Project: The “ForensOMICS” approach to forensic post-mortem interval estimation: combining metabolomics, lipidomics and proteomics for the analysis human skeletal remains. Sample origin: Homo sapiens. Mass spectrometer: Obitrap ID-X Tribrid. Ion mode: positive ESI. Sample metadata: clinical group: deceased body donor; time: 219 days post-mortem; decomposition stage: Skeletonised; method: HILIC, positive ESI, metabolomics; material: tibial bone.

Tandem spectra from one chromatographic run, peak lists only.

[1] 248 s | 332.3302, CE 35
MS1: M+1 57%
m/z 332.3302,9999|91.0538,5825|240.2679,2634|242.0321,1606|233.9556,1528|274.8142,1520.

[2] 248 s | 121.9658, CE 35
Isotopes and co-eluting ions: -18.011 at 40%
m/z 80.0493,9999|94.0647,9079|67.9225,7174|66.9674,6082.

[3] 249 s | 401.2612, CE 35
m/z 89.0592,9999|133.0854,8046|104.9716,3332|153.9624,3227|378.3694,3139|69.9716,3132|386.8900,3130|71.0488,3059|70.8851,2976|391.0695,2942.

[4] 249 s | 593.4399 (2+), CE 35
m/z 133.0853,9999|147.3544,7612|173.4577,6376|147.3650,6205|147.3360,5331|882.4011,4804|177.1118,4563|712.4310,4450|210.8483,4323|950.7220,4216.

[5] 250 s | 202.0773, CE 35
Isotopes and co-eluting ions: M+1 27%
m/z 202.0770,9999|173.4605,1495|162.6682,351|115.8199,324.

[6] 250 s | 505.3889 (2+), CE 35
m/z 133.0854,9999|173.4614,7431|147.3555,4370|147.3650,4182|177.1113,4108|221.1373,3723|147.3457,3720|953.5853,3586|147.3731,3376|331.2802,2978.

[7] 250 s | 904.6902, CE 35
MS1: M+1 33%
m/z 133.0853,9999|871.5232,6962|300.3713,6825|395.3811,6362|582.9112,6142|257.1367,6015|236.8549,5507|151.9798,5195|142.8451,4570|93.9684,3034.

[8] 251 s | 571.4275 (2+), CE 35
m/z 133.0853,9999|177.1114,6176|173.4637,3369|874.1210,2215|134.0887,2073|478.0473,1568|727.0151,1550|376.1606,1520|832.9365,1514|774.2150,1509.

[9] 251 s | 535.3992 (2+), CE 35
m/z 133.0854,9999|173.4607,8852|147.3538,5454|147.3728,5322|147.3634,4785|147.3445,4611|471.7939,4560|386.3377,3820|757.0309,3510|537.2701,3403.

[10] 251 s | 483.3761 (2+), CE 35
m/z 173.4581,9999|133.0851,8417|283.1740,4858|340.2082,3776|177.1115,3674|284.1775,3510|834.1512,3239|672.5163,3215|195.5515,2795|517.0026,2746.

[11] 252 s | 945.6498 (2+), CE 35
m/z 173.4599,9999|1711.9111,4233|209.1143,3935|415.4618,3691|337.6532,3503|459.9402,3454|170.5517,3044|171.0851,2883|154.6961,2795|172.3644,2737.

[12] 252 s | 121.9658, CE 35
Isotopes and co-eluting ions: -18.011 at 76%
m/z 69.9704,9999|94.0648,9191.

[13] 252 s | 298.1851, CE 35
m/z 87.0436,9999|64.9430,6777|142.9106,6757|276.2647,6298|187.8773,6039|269.8636,6025|83.0460,5849|78.0066,5732|107.1465,5585.

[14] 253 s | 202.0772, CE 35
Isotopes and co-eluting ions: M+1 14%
m/z 202.0769,9999|197.9341,319|138.8423,316|63.0436,269.

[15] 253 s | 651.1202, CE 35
m/z 89.0595,9999|133.0854,9106|87.0437,6786|275.0977,4790|115.8552,4758|405.1149,4482|177.9234,4428|445.3799,4284|325.6671,4216|540.6202,4121.

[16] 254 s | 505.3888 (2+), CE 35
m/z 133.0851,9999|173.4563,6547|177.1113,4519|173.4657,3957|362.2211,3120|221.1374,2052|772.6173,1854|488.3589,1721|547.3329,1615|199.1244,1590.

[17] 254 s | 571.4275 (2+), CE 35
m/z 133.0851,9999|173.4582,4624|177.1113,4582|221.1371,3510|134.0887,3149|798.8812,2217|117.0902,2192|561.0064,2141|618.5562,2043|675.1514,2032.

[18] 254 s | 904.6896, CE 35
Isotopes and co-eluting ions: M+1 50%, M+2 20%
m/z 133.0854,9999|888.6714,6991|177.1115,6904|433.6777,6674|227.1466,5722|231.1287,5268|266.2824,5068|168.8462,4394|134.8626,4350|96.8844,3103.

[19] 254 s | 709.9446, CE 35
m/z 89.0599,9999|133.0863,6874|87.0442,4526|496.2719,4018|177.1124,2871|625.9028,1678|699.3011,1605|384.7025,1567|545.9323,1553|650.0769,1490.

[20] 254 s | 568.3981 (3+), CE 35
m/z 173.4624,9999|173.4532,1975|551.4512,1870|177.1113,1511|1595.5090,1221|221.1377,1111|328.9159,1044|981.6395,995|214.7804,991|533.9278,976.

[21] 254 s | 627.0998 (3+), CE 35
m/z 173.4606,9999|1136.1824,6308|959.7308,5053|1468.7568,4668|459.6921,4091|210.4742,3823.

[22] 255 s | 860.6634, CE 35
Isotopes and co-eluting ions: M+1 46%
m/z 844.6403,9999|133.0853,7978|484.4643,7089|439.6922,6884|383.0267,6313|302.2748,6298|259.8491,6284|165.0328,5786|283.1814,5742|258.1326,5673.

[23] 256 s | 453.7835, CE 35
m/z 395.3648,9999|451.2345,8642|299.2551,7709|374.9656,7206|167.2047,7084|66.0136,6967.

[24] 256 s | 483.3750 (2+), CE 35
m/z 173.4577,9999|133.0853,5722|340.2077,2207|177.1115,2107|802.8719,1738|364.5630,1687|721.8364,1589|459.2799,1377|148.4213,1265|194.2362,1233.

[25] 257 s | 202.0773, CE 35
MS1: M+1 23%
m/z 202.0768,9999|173.4569,1005|173.4664,577|97.5361,344|73.0070,295|136.3821,291|57.7723,286.

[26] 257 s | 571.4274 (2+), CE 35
m/z 133.0853,9999|177.1114,5512|221.1376,3813|173.4607,2832|408.7990,2007|309.1870,1715|969.6996,1686|209.0021,1639|178.1154,1617|1128.3794,1601.

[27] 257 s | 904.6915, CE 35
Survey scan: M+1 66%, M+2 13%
m/z 177.1111,9999|133.0850,9774|450.5510,9481|765.3083,8954|618.5786,8778|678.3293,8451|565.8607,8022|366.8101,7768|491.3842,6967|170.9637,6567.

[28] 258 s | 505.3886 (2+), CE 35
m/z 133.0853,9999|173.4647,6821|177.1114,6415|173.4554,5444|362.2211,4416|221.1377,3208|199.1243,2683|503.3035,2207|459.2784,1980|650.9557,1777.

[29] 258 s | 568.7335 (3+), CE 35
m/z 551.4497,9999|173.4644,9911|173.4552,4533|177.1114,4111|280.2311,3232|1216.7853,2842|771.3903,2773|855.8511,2605|772.0447,2571|533.2756,2507.

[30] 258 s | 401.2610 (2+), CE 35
m/z 173.4614,9999|147.3615,9931|89.0592,6933|147.3714,6235|147.3523,5688|133.0856,5663|695.6728,5209|347.4261,4628|147.3330,4555|497.6950,4506.

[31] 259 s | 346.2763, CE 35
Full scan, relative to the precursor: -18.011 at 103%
m/z 93.0362,9999|117.0724,9569|304.2297,9506|75.0257,8080|100.0432,2929|86.9621,2844|107.1090,2680.

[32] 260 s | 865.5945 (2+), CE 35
m/z 173.4575,9999|887.0513,2419|1433.6940,2208|250.7511,2047|520.7710,1983|263.3112,1811|174.1329,1806|166.4970,1672|161.7632,1660.

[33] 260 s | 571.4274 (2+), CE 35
m/z 133.0853,9999|177.1115,6005|428.7617,2719|173.4629,2430|587.9696,2142|221.1385,2071|363.6214,2007|232.3550,1954|275.5444,1805|794.2177,1737.

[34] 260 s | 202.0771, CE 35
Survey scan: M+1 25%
m/z 202.0771,9999|163.9123,344|179.0102,340|177.2184,331|151.8195,330|92.0923,300.

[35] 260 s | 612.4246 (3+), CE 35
m/z 595.4759,9999|177.1111,7100|147.3606,6415|147.3529,6320|595.3393,3685|147.3699,3623|800.9200,3480|250.8319,3356|297.4765,3317|240.7546,3160.

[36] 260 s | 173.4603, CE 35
m/z 148.8276,9999|90.0595,9774|70.0648,9730|146.9604,9621.

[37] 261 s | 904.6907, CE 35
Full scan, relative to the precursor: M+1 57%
m/z 133.0854,9999|888.6640,7519|638.2885,6493|477.0634,5995|350.3539,5815|208.1436,5493|118.0933,4494|134.0487,4416|106.9058,4274.

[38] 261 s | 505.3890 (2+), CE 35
m/z 133.0852,9999|177.1115,4267|173.4615,3894|221.1374,3144|362.2215,2964|985.5450,2345|501.3831,2246|413.9774,2224|635.3839,2193|202.7342,2115.

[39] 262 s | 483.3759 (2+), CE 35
m/z 133.0851,9999|173.4586,8124|147.3545,7392|147.3642,6244|147.3460,5815|147.3739,5161|805.2581,4392|542.8539,4170|306.5364,3979|124.5049,3955.

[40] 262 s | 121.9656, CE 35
m/z 93.0568,9999|72.9901,9122|97.9868,7715|54.9821,7622|56.9769,7442.

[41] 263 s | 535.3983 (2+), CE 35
m/z 133.0851,9999|173.4593,7646|147.3598,6225|147.3695,4299|147.3412,4155|177.1110,4099|786.9028,3950|147.3504,3862|184.1882,3632|508.1008,3608.

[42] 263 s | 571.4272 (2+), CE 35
m/z 173.4608,9999|133.0853,5004|177.1113,2715|563.4130,1228|697.4385,1156|341.3394,1074|932.6866,1059|533.1031,1044|451.8842,1022|375.6243,1016.

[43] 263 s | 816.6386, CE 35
m/z 377.2146,9999|133.0855,9018|179.0410,8910|373.4613,8798|151.9570,8168|135.8391,7660|126.9221,7641|126.9173,7157|106.8883,6782|122.0210,6176.

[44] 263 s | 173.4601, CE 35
m/z 56.0492,9999|55.0539,6387|75.9205,4841|156.8685,4841|89.9777,4837.

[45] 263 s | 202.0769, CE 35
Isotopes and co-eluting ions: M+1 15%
m/z 202.0770,9999|173.4641,690|173.4553,621|172.7900,367|122.3646,312|53.6281,310|70.7750,308|69.5582,302|178.5655,291|184.6663,290.

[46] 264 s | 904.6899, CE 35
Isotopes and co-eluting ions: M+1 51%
m/z 720.6163,9999|593.5110,9408|565.0651,9120|197.1742,8529|184.0873,8183|266.0264,8168|163.1173,8139|175.2158,8022|125.8497,7465|305.3412,7143.

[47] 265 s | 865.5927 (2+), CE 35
m/z 147.3576,9999|173.4630,6948|147.3494,6228|147.3749,5924|147.3826,5801|1374.3269,5660|147.3662,5608|677.4356,5504|406.6060,5445|501.8503,5256.

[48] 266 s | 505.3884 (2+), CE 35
m/z 173.4566,9999|133.0851,9857|173.4660,4731|177.1113,3921|362.2209,3569|221.1374,2346|944.0745,1828|252.5418,1787|452.8135,1721|635.3810,1627.

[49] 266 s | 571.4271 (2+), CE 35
m/z 173.4655,9999|173.4557,9940|177.1113,5873|133.0854,5478|379.6472,2578|271.5083,2293|178.1156,2280|448.6719,2214|441.1515,2146|130.7939,1805.

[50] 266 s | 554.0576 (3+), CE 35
m/z 173.4599,9999|355.0696,2883|371.1024,2859|843.1747,2184|177.1112,2141|199.4169,2052|955.4438,1903|174.7448,1821|322.2955,1795|220.7932,1661.

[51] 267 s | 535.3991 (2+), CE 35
m/z 133.0852,9999|147.3643,6498|173.4633,6381|147.3542,5571|526.9406,4128|177.1112,3986|147.3728,3840|245.8772,3820|147.3448,3733|278.1250,3664.

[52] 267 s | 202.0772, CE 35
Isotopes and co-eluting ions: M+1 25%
m/z 202.0768,9999|173.4595,3476|173.4674,1277|173.4517,853|82.4844,342|73.1493,316|95.0802,293|112.4898,291|146.7911,290|186.6583,285.

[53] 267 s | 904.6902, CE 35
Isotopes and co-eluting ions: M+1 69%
m/z 608.0414,9999|730.7461,9379|133.0853,9291|367.0904,8866|142.9749,6908|150.1308,6703|99.9738,5502.

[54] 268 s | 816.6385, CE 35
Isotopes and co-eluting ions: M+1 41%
m/z 89.0592,9999|133.0855,7690|754.6837,6821|610.3553,6435|406.1868,5878|712.4734,5878|244.7226,5537|335.7821,5463|237.0877,4821|148.8775,4484.

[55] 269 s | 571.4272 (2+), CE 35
m/z 173.4614,9999|133.0852,4660|177.1113,2790|221.1375,2680|428.7625,1304|429.2615,1092|785.4817,873|381.8004,800|563.4113,796|905.6838,767.

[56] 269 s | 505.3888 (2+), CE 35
m/z 173.4619,9999|133.0854,2447|949.2910,1395|743.8738,1337|297.7206,1299|935.6709,1295|938.1046,1210|177.1114,1174|414.2032,1124|423.0227,1062.

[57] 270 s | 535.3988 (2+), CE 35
m/z 173.4644,9999|173.4549,5580|133.0851,4111|206.5324,1582|215.6497,1494|287.7329,1452|174.7749,1416|151.9895,1338|115.9725,1067|127.2367,1056.

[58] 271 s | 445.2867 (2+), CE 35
m/z 133.0853,9999|173.4607,9042|147.3649,7006|147.3536,6655|147.3353,5063|177.1110,4853|395.9007,3918|578.2642,3913|333.0632,3884|301.7449,3767.

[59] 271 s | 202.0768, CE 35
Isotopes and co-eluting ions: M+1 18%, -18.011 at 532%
m/z 202.0768,9999|173.4590,1225|65.1109,387|115.5692,333|53.6113,327|63.7652,309|65.1014,302|142.8867,297|79.4935,295|81.4833,292.

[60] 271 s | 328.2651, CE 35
m/z 98.9836,9999|93.0360,6620|75.0257,3886|248.0559,2419|114.0121,2304|221.8999,2191|180.8401,1941.
